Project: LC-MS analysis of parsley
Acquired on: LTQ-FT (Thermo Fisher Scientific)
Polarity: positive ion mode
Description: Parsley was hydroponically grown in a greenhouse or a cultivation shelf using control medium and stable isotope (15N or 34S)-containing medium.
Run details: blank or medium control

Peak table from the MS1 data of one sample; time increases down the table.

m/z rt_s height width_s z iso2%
526.2162 3467 5.6e3 32 - -
613.9157 3467 4.3e3 36 - -
526.2286 3469 5.5e3 25 - -
230.1751 3469 5.3e3 16 - -
542.3795 3471 5.6e3 23 1 -
324.2068 3473 9.0e3 75 - -
1381.2825 3476 4.5e3 20 - -
581.6152 3478 6.5e3 39 - -
249.2059 3480 9.7e3 54 - -
224.1856 3487 4.4e3 29 - -
526.2074 3489 7.9e3 32 - -
581.5959 3489 7.9e3 32 - -
650.0162 3489 7.2e3 32 - -
480.4509 3489 5.5e3 36 - -
613.9052 3489 5.3e3 50 - -
690.6395 3489 4.8e3 57 - -
552.5162 3489 4.5e3 32 - -
581.5854 3496 6.8e3 18 - -
526.1982 3496 5.6e3 18 - -
581.5775 3510 6.6e3 16 - -
649.9954 3510 5.6e3 11 - -
581.6056 3512 7.2e3 16 - -
650.0286 3512 6.2e3 16 - -
480.4585 3512 4.9e3 20 - -
581.6191 3514 6.7e3 18 - -
526.2276 3514 6.3e3 11 - -
650.0437 3514 6.2e3 13 - -
736.6805 3525 5.3e3 52 - -
480.4507 3525 5.2e3 14 - -
1381.2294 3525 5.0e3 54 - -
249.2059 3528 9.6e3 14 - -
526.2007 3528 6.9e3 20 - -
480.4459 3528 5.0e3 18 - -
613.8986 3528 4.9e3 18 - -
1104.9945 3528 4.2e3 18 - -
649.9913 3532 6.1e3 20 - -
552.4957 3534 4.3e3 14 - -
318.1908 3534 4.3e3 29 - -
324.2068 3537 9.0e3 77 - -
581.5676 3537 7.6e3 18 - -
526.1813 3537 6.6e3 11 - -
480.4284 3537 5.3e3 11 - -
690.6125 3537 4.4e3 34 - -
581.5956 3541 4.3e3 20 - -
736.6686 3543 4.8e3 41 - -
650.0006 3546 6.5e3 54 - -
249.2060 3548 8.9e3 25 1 -
287.2215 3550 4.2e3 29 1 -
343.2660 3553 4.8e3 61 1 -
736.6542 3564 4.4e3 45 - -
1381.1899 3564 4.3e3 11 - -
613.8839 3564 4.2e3 41 - -
526.1863 3566 5.8e3 14 - -
480.4340 3566 4.5e3 27 - -
581.5710 3568 6.9e3 11 - -
198.1852 3568 4.5e3 129 - -
581.5967 3575 6.3e3 27 - -
526.2081 3575 5.8e3 20 - -
480.4518 3575 4.3e3 18 - -
249.2054 3577 6.0e3 20 - -
224.1856 3580 4.3e3 48 - -
613.9137 3582 4.7e3 25 - -
480.4576 3582 4.4e3 14 - -
581.6040 3584 7.2e3 14 - -
526.2141 3584 6.3e3 23 - -
526.1991 3598 5.8e3 36 - -
613.8954 3598 5.0e3 9 - -
480.4445 3598 4.5e3 29 - -
392.2872 3600 6.7e3 18 - -
581.5945 3602 7.1e3 32 - -
650.0185 3602 6.3e3 47 - -
480.4494 3602 4.8e3 41 - -
736.6836 3602 4.3e3 65 - -
249.2060 3605 9.0e3 54 1 -
324.2069 3605 8.9e3 38 - -
1381.2242 3605 4.4e3 16 - -
581.6015 3611 6.8e3 23 - -
581.6120 3611 4.8e3 18 - -
343.2660 3611 4.3e3 61 - -
526.1832 3620 6.9e3 9 - -
649.9845 3620 6.3e3 14 - -
526.2037 3625 6.3e3 43 - -
249.2059 3627 8.9e3 27 - -
581.5858 3627 6.8e3 27 - -
650.0059 3627 6.2e3 34 - -
736.6700 3627 4.6e3 32 - -
556.3953 3629 6.5e3 20 1 -
392.2873 3629 6.1e3 38 - -
526.1950 3632 4.6e3 23 - -
249.2060 3634 9.9e3 49 - -
324.2069 3634 9.0e3 72 1 -
581.5709 3634 4.9e3 11 - -
224.1856 3634 4.3e3 50 - -
526.1837 3634 4.3e3 18 - -
526.2221 3636 5.5e3 9 - -
581.6117 3650 6.0e3 32 - -
392.2874 3650 6.0e3 16 - -
480.4489 3652 4.5e3 18 - -
480.4540 3656 4.6e3 36 - -
526.2065 3659 6.6e3 29 - -
581.5876 3663 7.7e3 43 - -
526.1998 3663 6.5e3 47 - -
343.2661 3663 4.7e3 22 - -
650.0264 3668 6.7e3 13 - -
480.4586 3668 4.8e3 54 - -
581.5757 3670 6.6e3 13 - -
649.9961 3670 6.2e3 13 - -
526.1916 3670 6.1e3 25 - -
613.8867 3670 4.3e3 36 - -
480.4367 3670 4.3e3 27 - -
613.8984 3672 5.0e3 65 - -
1381.2236 3672 4.8e3 40 - -
690.6315 3672 4.2e3 38 - -
287.2216 3674 4.3e3 81 - -
376.2874 3679 4.3e3 63 - -
650.0074 3681 6.3e3 34 - -
392.2874 3681 5.3e3 31 - -
736.6714 3681 4.5e3 27 - -
343.2660 3683 4.3e3 27 - -
581.6063 3686 8.1e3 29 - -
526.2160 3686 7.1e3 18 - -
480.4440 3688 5.0e3 40 - -
613.9305 3692 5.1e3 9 - -
249.2060 3697 8.3e3 13 - -
650.0293 3699 6.9e3 38 - -
581.6068 3699 6.9e3 20 - -
736.6936 3699 4.9e3 32 - -
613.9221 3704 5.1e3 18 - -
526.2243 3706 6.8e3 32 - -
480.4663 3706 4.7e3 29 - -
690.6628 3706 4.5e3 23 - -
526.2051 3713 6.4e3 29 - -
392.2874 3713 5.3e3 52 - -
1381.2478 3713 4.6e3 29 - -
581.5980 3715 7.3e3 29 - -
650.0199 3715 6.4e3 16 - -
613.9078 3715 4.8e3 27 - -
249.2060 3719 9.6e3 40 - -
581.5566 3722 6.1e3 7 - -
552.4998 3724 4.6e3 29 - -
581.5686 3726 6.6e3 16 - -
649.9852 3726 6.3e3 16 - -
526.1807 3726 6.2e3 20 - -
480.4261 3726 4.9e3 22 - -
526.1949 3728 5.7e3 18 - -
1381.2059 3728 5.2e3 18 - -
581.5852 3731 7.6e3 11 - -
613.8991 3731 5.3e3 72 - -
480.4445 3731 4.4e3 18 - -
343.2661 3733 4.6e3 36 - -
581.5552 3735 8.0e3 7 - -
649.9717 3735 7.8e3 7 - -
526.1677 3735 7.5e3 9 - -
480.4180 3735 5.4e3 22 - -
736.6306 3735 5.2e3 13 - -
324.2069 3737 9.2e3 106 - -
581.5766 3739 8.4e3 16 - -
613.8864 3739 6.2e3 7 - -
480.4361 3739 6.1e3 18 - -
736.6592 3739 5.5e3 11 - -
690.6146 3739 5.1e3 11 - -
343.2661 3739 4.6e3 40 - -
526.2009 3744 7.5e3 33 - -
613.9169 3746 5.0e3 13 - -
650.0260 3748 7.0e3 11 - -
736.6943 3748 5.2e3 9 - -
613.9093 3748 5.2e3 11 - -
480.4577 3748 4.7e3 15 - -
690.6516 3748 4.6e3 11 - -
1381.2337 3750 5.3e3 13 - -
581.5918 3753 7.8e3 22 - -
650.0140 3753 5.9e3 15 - -
736.6776 3753 5.3e3 18 - -
526.2068 3753 4.8e3 18 - -
1104.9941 3753 4.3e3 13 - -
480.4508 3753 4.2e3 18 - -
526.1843 3759 4.7e3 16 - -
249.2059 3762 8.6e3 20 - -
526.1919 3762 7.2e3 13 - -
650.0012 3762 6.6e3 25 - -
480.4379 3762 5.3e3 16 - -
613.8891 3762 5.2e3 25 - -
1381.2066 3762 5.0e3 18 - -
581.5761 3764 6.8e3 16 - -
526.1784 3771 6.9e3 25 - -
480.4239 3771 5.0e3 16 - -
581.5617 3775 7.6e3 18 - -
526.1712 3775 6.6e3 18 - -
480.4179 3775 4.7e3 11 - -
690.6006 3775 4.2e3 27 - -
649.9768 3780 6.5e3 20 - -
613.8653 3780 4.9e3 23 - -
613.8767 3782 4.9e3 32 - -
736.6488 3782 4.4e3 16 - -
581.5708 3784 7.0e3 21 - -
526.1861 3784 6.3e3 23 - -
649.9887 3784 6.1e3 23 - -
480.4250 3784 4.6e3 25 - -
249.2060 3789 9.5e3 35 - -
480.4377 3791 4.8e3 25 - -
690.6243 3791 4.6e3 25 - -
581.5617 3796 7.0e3 7 - -
613.8680 3796 4.8e3 12 - -
552.5109 3798 4.2e3 7 - -
343.2660 3803 5.6e3 30 - -
480.4322 3803 5.5e3 9 - -
736.6615 3803 5.1e3 46 - -
376.2875 3803 4.9e3 108 - -
526.2087 3810 5.6e3 23 - -
613.9071 3810 4.6e3 18 - -
480.4507 3810 4.3e3 18 - -
450.2696 3812 4.5e3 29 - -
343.2660 3816 5.4e3 16 - -
650.0237 3816 4.9e3 34 - -
287.2215 3818 4.4e3 9 - -
650.0065 3821 6.6e3 31 - -
334.1857 3821 5.1e3 25 - -
581.5791 3823 6.8e3 40 - -
526.1915 3823 6.2e3 34 - -
227.9828 3823 4.2e3 9 - -
613.8869 3825 4.3e3 36 - -
581.5891 3832 7.4e3 27 - -
526.2013 3832 7.1e3 34 - -
480.4448 3832 5.3e3 36 - -
736.6743 3832 4.7e3 11 - -
552.5102 3832 4.3e3 27 - -
526.2272 3841 4.7e3 9 - -
581.6198 3841 4.5e3 9 - -
526.2146 3841 4.3e3 11 - -
736.6877 3841 4.2e3 18 - -
581.6075 3843 6.3e3 22 - -
480.4592 3843 4.4e3 20 - -
581.5979 3845 7.4e3 13 - -
613.9077 3845 4.5e3 16 - -
341.2504 3845 4.4e3 40 - -
318.1910 3845 4.3e3 29 - -
287.2215 3848 4.4e3 34 - -
650.0244 3852 5.3e3 18 - -
526.2031 3854 4.7e3 9 - -
198.1852 3854 4.2e3 47 - -
249.2060 3857 9.2e3 45 - -
526.1805 3857 4.2e3 13 - -
526.1881 3859 6.0e3 11 - -
343.2661 3859 5.8e3 45 1 -
690.6230 3861 4.6e3 16 - -
552.5028 3861 4.5e3 25 - -
581.5822 3863 7.7e3 27 - -
526.1938 3863 7.3e3 18 - -
650.0012 3863 6.5e3 18 - -
450.2696 3863 6.2e3 22 1 -
613.8879 3863 5.8e3 11 - -
480.4407 3863 5.2e3 34 - -
736.6620 3863 4.8e3 22 - -
1104.9766 3863 4.3e3 27 - -
392.2874 3866 6.0e3 166 - -
480.4496 3870 5.3e3 16 - -
613.8997 3870 5.1e3 11 - -
433.2429 3870 4.2e3 22 - -
650.0140 3872 6.8e3 20 - -
736.6791 3872 5.0e3 45 - -
334.1859 3875 4.6e3 31 - -
581.6002 3877 7.2e3 16 - -
526.2106 3877 6.8e3 16 - -
343.2660 3877 5.7e3 16 1 -
736.6873 3877 5.5e3 11 - -
341.2505 3881 5.2e3 36 - -
581.5705 3883 7.0e3 18 - -
649.9877 3883 6.4e3 18 - -
736.6498 3883 5.4e3 13 - -
613.8792 3883 4.8e3 18 - -
480.4298 3883 4.7e3 22 - -
581.5936 3888 7.7e3 25 - -
480.4508 3888 5.5e3 22 - -
613.9020 3888 5.5e3 25 - -
526.2025 3890 7.2e3 22 - -
228.2684 3890 6.1e3 11 - -
480.4440 3890 5.4e3 31 - -
690.6380 3890 4.4e3 27 - -
341.2504 3895 4.6e3 18 - -
228.2686 3899 1.0e4 13 1 -
526.1870 3901 4.2e3 11 - -
343.2951 3906 7.0e3 11 - -
581.6042 3908 7.4e3 29 - -
343.2661 3908 7.1e3 40 - -
650.0320 3908 7.0e3 11 - -
526.2181 3908 6.6e3 13 - -
1381.2660 3908 5.3e3 13 - -
613.9205 3908 5.3e3 7 - -
736.7002 3908 5.0e3 16 - -
480.4625 3908 5.0e3 11 - -
552.5336 3908 4.4e3 13 - -
581.6165 3910 6.3e3 13 - -
650.0426 3910 5.4e3 13 - -
526.2267 3912 4.9e3 18 - -
249.2060 3917 9.8e3 42 - -
392.2872 3917 5.2e3 13 - -
581.5842 3919 7.3e3 27 - -
613.8924 3919 4.9e3 16 - -
364.2327 3921 4.2e3 49 - -
324.2069 3924 9.5e3 161 - -
526.2113 3924 7.7e3 34 - -
650.0226 3926 6.3e3 16 - -
613.9043 3926 4.8e3 18 - -
690.6480 3926 4.5e3 16 - -
343.2661 3928 7.4e3 11 1 -
650.0135 3928 6.0e3 25 - -
649.9908 3933 6.3e3 16 - -
526.1880 3933 5.9e3 11 - -
480.4326 3933 4.7e3 9 - -
736.6537 3933 4.2e3 9 - -
552.5197 3937 4.7e3 29 - -
327.2711 3937 4.5e3 40 - -
613.9125 3939 5.3e3 47 - -
480.4543 3939 5.2e3 38 - -
287.2215 3939 4.5e3 29 - -
249.2060 3942 8.5e3 16 - -
552.5268 3942 4.5e3 11 - -
1105.0065 3946 4.2e3 47 - -
581.6087 3948 8.6e3 13 - -
526.2184 3948 7.9e3 9 - -
650.0315 3948 7.6e3 13 - -
480.4616 3948 5.9e3 18 - -
392.2874 3948 5.6e3 40 - -
736.6994 3948 5.4e3 11 - -
442.0244 3948 4.2e3 16 - -
480.4468 3951 4.4e3 45 - -
581.5829 3953 7.4e3 16 - -
649.9995 3955 6.5e3 18 - -
526.1950 3955 6.5e3 34 - -
613.8882 3955 5.1e3 34 - -
480.4369 3955 5.0e3 20 - -
552.5014 3955 4.2e3 40 - -
353.2796 3957 5.3e3 16 - -
249.2061 3962 8.7e3 20 - -
581.5667 3962 6.5e3 13 - -
526.1806 3962 5.4e3 9 - -
613.8799 3962 4.9e3 18 - -
526.1886 3964 6.4e3 9 - -
392.2875 3964 5.3e3 69 - -
736.6566 3964 5.0e3 22 - -
690.6183 3964 4.4e3 38 - -
581.5750 3966 7.0e3 13 - -
581.5879 3971 8.5e3 29 - -
650.0077 3971 7.0e3 29 - -
364.2327 3973 5.3e3 36 - -
581.5785 3975 6.9e3 16 - -
649.9976 3975 6.1e3 13 - -
327.2711 3975 4.9e3 56 - -
343.2661 3977 7.6e3 85 - -
249.2060 3980 9.3e3 22 1 -
324.2069 3980 9.1e3 42 1 -
322.1860 3984 6.7e3 78 - -
613.8975 3984 6.1e3 22 - -
552.5099 3984 4.2e3 63 - -
480.4508 3989 4.8e3 24 - -
736.6837 3989 4.7e3 18 - -
581.5963 3991 7.4e3 18 - -
526.2077 3991 6.9e3 24 - -
650.0172 3991 6.8e3 18 - -
613.9055 3991 5.1e3 16 - -
1381.2392 3991 5.1e3 24 - -
690.6421 3991 4.7e3 22 - -
364.2327 3993 4.4e3 56 - -
353.2796 3997 4.7e3 18 - -
249.2059 4000 9.9e3 18 - -
736.7021 4000 5.2e3 9 - -
287.2216 4000 4.7e3 51 - -
581.5861 4006 8.7e3 9 - -
613.8927 4006 5.2e3 16 - -
324.2069 4009 8.8e3 36 - -
526.1874 4009 6.6e3 29 - -
581.5565 4009 5.3e3 16 - -
526.1736 4009 4.7e3 11 - -
649.9762 4009 4.4e3 11 - -
480.4290 4011 6.3e3 9 - -
581.5756 4013 6.3e3 16 - -
649.9948 4013 5.7e3 13 - -
650.0208 4020 4.8e3 11 - -
650.0332 4020 4.4e3 13 - -
341.2505 4022 6.4e3 125 1 -
736.6654 4022 5.0e3 36 - -
581.5878 4024 9.0e3 42 - -
526.1989 4024 8.0e3 45 - -
650.0079 4024 7.2e3 42 - -
613.8945 4024 5.8e3 38 - -
480.4407 4024 5.5e3 13 - -
552.5062 4024 4.6e3 18 - -
343.2661 4026 9.0e3 13 - -
581.5674 4026 5.4e3 11 - -
258.2790 4026 4.6e3 11 - -
480.4441 4031 5.8e3 13 - -
736.6754 4035 5.7e3 51 - -
392.2874 4035 5.1e3 85 - -
380.2277 4038 8.0e3 71 - -
343.2660 4038 6.8e3 9 - -
376.2875 4042 6.8e3 217 1 -
341.2504 4042 5.9e3 24 1 -
690.6486 4042 4.6e3 13 - -
613.9010 4044 5.0e3 16 - -
552.5098 4044 4.6e3 33 - -
